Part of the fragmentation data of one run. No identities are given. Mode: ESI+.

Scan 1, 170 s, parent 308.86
104.9924 7.1
116.9924 4.7
135.0026 19.2
189.0130 5.5
207.0235 100.0
225.0340 52.4

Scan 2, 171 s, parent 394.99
104.9925 10.4
116.9923 8.0
135.0026 22.2
140.9590 6.1
161.0180 4.6
189.0128 5.9
207.0234 100.0
208.0272 8.1
225.0338 50.7
226.0371 4.3

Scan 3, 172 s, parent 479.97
104.9926 11.5
116.9925 5.7
135.0027 19.3
189.0131 4.8
207.0236 100.0
208.0267 5.2
225.0340 72.1
226.0374 5.4

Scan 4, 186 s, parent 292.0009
62.9824 29.1
131.0078 6.4
132.0655 8.9
160.0603 8.4
189.0132 10.0
207.0236 100.0
208.0271 7.0

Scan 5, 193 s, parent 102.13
100.0760 100.0
102.1278 31.8

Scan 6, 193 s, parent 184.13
84.9601 11.4
98.9846 5.3
100.0759 100.0
101.0791 6.3
101.9501 35.7
113.9638 14.9
119.9605 20.4
131.9740 9.6
137.9707 18.1
143.9964 4.2
145.0093 4.4
155.9813 6.9
159.9687 7.2
160.9866 6.3

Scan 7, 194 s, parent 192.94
58.0658 4.3
107.9670 100.0
128.0190 4.4
135.0437 10.1
170.9728 4.4

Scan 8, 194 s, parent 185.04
84.9602 11.6
100.0759 100.0
101.0793 6.4
101.9501 34.4
113.9636 6.4
119.9604 21.6
131.9741 4.7
137.9707 15.5
145.0091 7.8
160.9869 5.7
163.0194 5.7

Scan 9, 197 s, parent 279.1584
57.0706 4.7
107.9670 26.7
149.0231 100.0
150.0264 10.1

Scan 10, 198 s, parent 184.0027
84.9601 10.5
98.9844 6.2
100.0759 100.0
101.0793 5.5
101.9500 34.5
113.9637 13.0
119.9604 20.1
131.9740 9.9
137.9707 19.9
155.9811 7.6

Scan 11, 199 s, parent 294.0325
66.0426 45.4
107.9668 7.8
225.0422 4.2
225.9960 5.2
226.9961 8.8
227.9916 100.0
228.9919 11.6
229.9875 5.1

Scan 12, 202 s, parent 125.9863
67.0171 4.3
84.9601 6.3
85.0593 100.0
124.0868 7.0

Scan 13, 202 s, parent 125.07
67.0172 4.1
84.9601 6.6
85.0593 100.0
125.0710 12.0

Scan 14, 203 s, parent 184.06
84.9601 11.8
100.0759 100.0
101.0791 6.1
101.9501 35.1
113.9637 17.0
119.9604 21.1
131.9740 11.0
137.9707 22.8
141.9582 4.0
155.9814 8.5
159.9685 7.2
160.9864 7.8
184.0578 9.6

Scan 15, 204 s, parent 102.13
85.0593 4.2
100.0760 100.0
102.1278 17.6

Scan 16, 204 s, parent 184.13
84.9602 14.9
100.0760 100.0
101.0794 4.9
101.9501 35.8
113.9638 17.2
119.9605 22.4
131.9741 12.0
137.9708 20.8
141.9582 4.5
143.9967 4.2
155.9814 7.5
159.9686 8.5
160.9866 8.3

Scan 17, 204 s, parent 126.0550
67.0172 4.1
84.9602 9.7
85.0593 100.0
124.0869 15.6
126.0549 41.9

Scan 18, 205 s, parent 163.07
79.0217 93.7
85.0593 100.0
101.9500 5.4
139.9819 24.6

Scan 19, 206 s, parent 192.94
58.0659 4.1
107.9670 100.0
116.9663 4.5
128.0192 5.9
135.0438 11.9
139.9819 8.8
141.9700 6.7
167.9767 19.1
170.9726 18.3

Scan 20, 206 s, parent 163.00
79.0217 95.9
85.0593 100.0
101.9501 5.3
116.9662 6.5
139.9819 29.9

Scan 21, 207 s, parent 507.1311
107.9669 4.5
185.0417 10.2
201.0367 19.3
203.0526 4.8
317.0830 8.5
329.0829 12.7
347.0942 7.4
363.0887 100.0
364.0918 15.5
461.1245 13.3
507.1310 56.1

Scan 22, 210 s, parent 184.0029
72.9376 5.1
84.9601 25.4
98.9845 7.5
100.0760 100.0
101.0794 6.4
101.9501 60.2
113.9638 32.1
119.9605 29.6
131.9741 16.9
137.9707 20.9
155.9813 6.3
159.9689 4.9
166.0971 8.4

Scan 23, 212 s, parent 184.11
84.9600 27.4
100.0759 100.0
101.0793 6.2
101.9501 60.4
113.9637 33.7
119.9604 32.2
131.9740 16.3
137.9707 23.1
141.9583 8.6
143.9966 7.6
159.9685 14.5
160.9864 11.0
166.0971 50.1
184.1081 10.3

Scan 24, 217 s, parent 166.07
84.9601 100.0
102.9705 21.2
116.9663 4.6
120.9808 7.7
124.0869 36.0
125.9863 5.7
139.9819 4.1
141.9789 4.2
143.9965 9.8
166.0721 73.3

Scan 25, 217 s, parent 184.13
84.9601 32.7
100.0760 100.0
101.9501 73.3
113.9638 40.9
119.9605 39.9
125.9862 7.0
131.9741 20.4
137.9707 32.5
141.9584 10.2
143.9966 8.9
155.9815 9.0
159.9688 16.5
160.9865 12.8
166.0972 6.0

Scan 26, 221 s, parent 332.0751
81.0340 16.6
98.9845 11.2
136.0616 100.0
137.0658 4.4

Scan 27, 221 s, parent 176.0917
57.0342 10.1
72.0812 8.1
84.0812 15.8
88.0761 22.0
98.0603 8.4
101.0599 19.6
102.0916 12.3
112.0758 38.5
128.9507 11.9
130.0861 100.0
132.0840 11.7
140.0702 19.1
158.0809 30.7
176.0914 74.1

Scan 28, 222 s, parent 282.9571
69.0705 4.1
71.0497 5.1
82.0530 19.2
95.0859 4.2
236.9512 100.0
237.9546 6.1
282.9566 14.3

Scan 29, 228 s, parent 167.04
84.9601 100.0
85.0593 5.5
102.9705 24.4
116.9662 7.6
120.9808 11.1
124.0869 45.8
125.0708 4.2
125.9860 5.0
139.9818 8.2
143.9965 9.0
150.0548 8.2

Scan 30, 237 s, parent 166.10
84.9601 100.0
102.9705 18.6
116.9661 5.1
120.9808 5.4
124.0869 50.3
125.0709 4.9
125.9862 6.0
139.9818 5.4
141.9781 5.3
142.9805 4.3
143.9963 9.1
166.0972 24.4

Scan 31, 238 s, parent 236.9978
57.0706 7.6
62.9824 14.7
95.0858 7.8
103.0133 33.0
132.9870 100.0
147.0028 9.9
149.0121 13.3
156.9867 5.9
167.0222 7.1
172.9531 18.0
189.0059 5.8
190.9626 12.4
235.1688 11.0
236.9974 7.8

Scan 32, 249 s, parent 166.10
84.9601 100.0
102.9704 19.0
116.9662 4.1
120.9808 6.3
124.0869 42.2
125.9861 5.7
139.9818 5.1
141.9785 4.8
143.9964 8.3
166.0971 19.2

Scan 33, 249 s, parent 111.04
56.9655 22.9
77.9992 5.5
79.0183 40.6
87.0044 100.0
88.0045 5.8
88.0235 36.2
96.0096 14.3
97.0097 6.5
98.0073 4.6

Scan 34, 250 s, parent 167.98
84.9601 100.0
85.0593 4.7
102.9705 18.8
116.9662 8.9
120.9808 6.3
124.0869 27.3
125.9859 5.1
139.9818 7.2
143.9965 8.0
144.9606 4.8
166.0973 11.7
167.9767 20.0

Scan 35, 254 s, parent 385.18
118.0863 100.0
119.0897 5.2
136.0615 4.6
184.1693 8.3

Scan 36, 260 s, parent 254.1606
70.0656 4.2
136.0616 13.0
166.1335 6.7
167.1176 13.0
194.1285 89.5
195.1126 100.0
196.1160 13.0
213.9224 4.1
220.1075 7.2
237.1341 10.3
254.1604 86.9

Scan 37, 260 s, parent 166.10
84.9601 100.0
102.9704 16.7
120.9807 5.8
124.0868 41.8
125.9861 6.0
139.9817 4.7
141.9787 4.9
143.9964 7.8
166.0971 17.9

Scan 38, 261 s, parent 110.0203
56.9655 24.1
79.0183 35.8
87.0044 100.0
88.0047 4.1
88.0235 31.2
96.0096 16.6
97.0097 5.2

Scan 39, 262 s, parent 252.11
117.0547 5.5
136.0616 100.0
137.0659 5.6
194.1284 29.2
195.1124 23.1
237.1340 5.1

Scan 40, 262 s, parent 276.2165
57.0706 3.2
85.0652 3.4
86.0969 7.5
107.9669 19.1
123.1168 3.3
136.0965 43.0
176.1277 79.0
177.1316 8.0
213.9220 20.2
215.0662 3.3
231.9330 3.3
235.1689 11.6
252.9180 5.5
276.2160 100.0

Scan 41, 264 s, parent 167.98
84.9601 100.0
102.9705 16.4
116.9662 8.2
120.9807 5.4
124.0869 24.4
125.9862 5.1
139.9818 7.3
143.9964 7.2
144.9606 4.1
166.0972 8.8
167.9766 17.1

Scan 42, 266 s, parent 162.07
80.9455 5.5
84.9601 9.7
101.9501 10.7
113.9637 4.2
116.9662 20.1
119.9604 6.5
137.9708 8.6
137.9866 7.9
138.9857 8.0
139.9818 100.0

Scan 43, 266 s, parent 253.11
117.0548 4.8
136.0616 100.0
137.0659 5.4
194.1284 38.3
195.1124 31.6
237.1336 7.2

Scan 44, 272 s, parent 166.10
84.9601 100.0
102.9705 17.0
116.9662 4.4
120.9808 5.6
124.0868 35.5
125.9863 6.2
139.9818 5.4
141.9786 5.4
143.9964 8.8
166.0970 16.4

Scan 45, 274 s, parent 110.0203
56.9655 23.5
70.0131 4.6
77.9992 5.8
79.0183 40.2
86.0069 4.8
87.0044 100.0
88.0046 7.7
88.0235 28.3
96.0097 14.0
97.0098 5.9

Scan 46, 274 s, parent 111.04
56.9655 29.7
67.0549 4.7
69.0706 4.7
70.0131 5.2
77.9992 5.6
79.0183 50.9
87.0045 100.0
88.0045 8.5
88.0235 40.9
89.0024 4.2
96.0096 15.2
97.0097 6.8
98.0078 4.6

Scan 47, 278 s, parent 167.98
84.9601 100.0
102.9705 19.2
116.9663 8.9
120.9809 5.9
124.0869 23.3
125.9861 5.1
139.9819 7.8
143.9966 7.6
166.0971 8.9
167.9768 17.9

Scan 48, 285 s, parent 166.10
84.9601 100.0
102.9704 19.1
116.9662 4.4
120.9808 7.7
124.0868 35.8
125.9861 5.6
139.9818 5.3
141.9785 5.6
143.9964 9.2
166.0970 16.2

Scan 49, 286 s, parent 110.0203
56.9655 27.1
67.0548 4.6
70.0131 4.5
77.9991 6.2
79.0183 39.2
86.0069 4.8
87.0044 100.0
88.0047 6.6
88.0235 36.6
96.0096 14.7
97.0098 7.4

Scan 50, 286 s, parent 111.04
56.9655 27.7
70.0131 4.4
77.9991 5.7
79.0183 44.6
87.0044 100.0
88.0045 8.0
88.0235 30.0
96.0096 15.5
97.0098 7.5

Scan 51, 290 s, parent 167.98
84.9601 100.0
102.9705 17.7
116.9662 9.5
120.9809 7.1
124.0869 23.9
125.9863 6.0
139.9818 8.2
143.9965 8.5
144.9607 4.7
166.0970 10.5
167.9767 18.2

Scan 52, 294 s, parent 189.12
86.0968 100.0
87.1001 5.4
88.0220 4.0
116.9662 6.1
139.9819 15.3
142.0497 6.3
165.9814 6.0
166.9805 6.6
167.0551 6.6
167.9767 46.6

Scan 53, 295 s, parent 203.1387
86.0969 100.0
87.1001 6.2
101.9501 7.9
119.9605 5.7
137.9708 13.6
139.9819 10.2
146.9610 4.4
149.0231 5.6
155.9813 14.0
160.9866 4.5
178.9973 4.3
181.9504 6.4

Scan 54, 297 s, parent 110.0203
56.9655 31.5
67.0548 4.2
70.0132 5.7
77.9992 6.0
79.0183 51.3
86.0069 5.6
87.0045 100.0
88.0045 7.8
88.0235 33.2
96.0097 12.9
97.0099 7.8

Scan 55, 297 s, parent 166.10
84.9602 100.0
102.9705 18.7
116.9663 5.0
120.9809 6.1
124.0870 34.7
125.9862 5.9
139.9820 5.0
141.9786 5.5
143.9965 8.0
166.0971 15.2

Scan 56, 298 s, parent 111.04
56.9655 33.1
70.0131 4.8
77.9993 4.9
79.0183 48.4
87.0044 100.0
88.0048 7.7
88.0235 39.5
96.0096 13.9
97.0098 7.4

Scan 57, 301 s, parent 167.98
84.9601 100.0
102.9705 17.4
116.9662 8.2
120.9808 5.7
124.0869 20.5
125.9861 4.9
139.9818 8.4
143.9964 7.3
144.9606 4.2
166.0971 8.2
167.9766 18.4

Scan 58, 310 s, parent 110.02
56.9655 28.8
70.0131 5.8
77.9991 5.8
79.0183 47.1
86.0068 5.3
87.0044 100.0
88.0046 8.7
88.0234 32.6
96.0095 11.4
97.0097 8.2

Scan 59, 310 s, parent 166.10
84.9601 100.0
102.9704 17.7
116.9661 4.1
120.9807 4.3
124.0868 29.2
125.9861 6.1
139.9819 4.2
141.9785 5.3
143.9964 6.6
166.0971 13.0

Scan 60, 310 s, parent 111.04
56.9655 31.7
70.0131 6.0
77.9991 5.6
79.0183 51.8
87.0044 100.0
88.0046 8.8
88.0235 37.5
96.0096 12.1
97.0098 8.5

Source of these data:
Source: Nostoc punctiforme
Instrument: Q Exactive
Preparation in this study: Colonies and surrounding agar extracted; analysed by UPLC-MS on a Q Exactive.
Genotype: pks2 knockout
Extract: colony and surrounding agar
Medium: BG11 agar (with nitrogen)
Strain: ATCC 29133 (PCC 73102)
Dataset: Nostoc punctiforme ATCC 29133
Accession: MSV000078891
